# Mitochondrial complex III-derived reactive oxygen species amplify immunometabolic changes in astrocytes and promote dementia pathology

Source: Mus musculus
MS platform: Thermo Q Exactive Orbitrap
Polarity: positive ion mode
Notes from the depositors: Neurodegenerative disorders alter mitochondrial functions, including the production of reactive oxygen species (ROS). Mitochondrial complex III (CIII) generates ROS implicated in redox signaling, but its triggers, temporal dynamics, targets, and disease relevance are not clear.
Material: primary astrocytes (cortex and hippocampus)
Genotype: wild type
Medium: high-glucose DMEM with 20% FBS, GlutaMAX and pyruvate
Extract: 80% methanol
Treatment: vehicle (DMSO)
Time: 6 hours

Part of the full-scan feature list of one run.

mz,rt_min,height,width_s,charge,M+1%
238.027,0.10,4.9e5,5,-,-
87.092,0.14,1.6e5,20,-,-
101.107,0.14,1.1e5,9,-,-
85.039,0.16,1.1e5,35,-,-
219.098,0.19,5.7e4,7,-,-
119.081,0.27,4.5e4,11,-,-
207.124,0.60,5.1e5,5,-,-
99.055,0.60,5.0e5,35,-,-
156.077,0.60,4.8e5,5,-,-
232.119,0.60,4.8e5,5,-,-
205.108,0.60,4.8e5,5,-,-
148.087,0.60,4.8e5,5,-,-
144.113,0.60,4.8e5,5,-,-
216.124,0.60,4.7e5,5,-,-
123.066,0.60,4.6e5,5,-,-
184.108,0.60,4.6e5,5,-,-
191.092,0.60,4.6e5,5,-,-
183.124,0.60,4.5e5,5,-,-
189.113,0.60,4.5e5,5,-,-
140.118,0.60,4.4e5,5,-,-
142.097,0.60,4.4e5,5,-,-
195.124,0.60,4.4e5,5,-,-
188.093,0.60,4.2e5,5,-,-
141.077,0.60,4.1e5,5,-,-
209.103,0.60,4.0e5,5,-,-
131.081,0.60,4.0e5,5,-,-
197.103,0.60,3.9e5,5,-,-
182.092,0.60,3.9e5,5,-,-
167.129,0.60,3.9e5,5,-,-
234.134,0.60,3.8e5,5,-,-
218.103,0.60,3.8e5,5,-,-
164.082,0.60,3.8e5,5,-,-
161.082,0.60,3.8e5,5,-,-
116.082,0.60,3.7e5,5,-,-
153.077,0.60,3.7e5,5,-,-
114.066,0.60,3.7e5,5,-,-
114.102,0.60,3.6e5,5,-,-
156.113,0.60,3.6e5,5,-,-
259.129,0.60,3.5e5,5,-,-
152.118,0.60,3.5e5,5,-,-
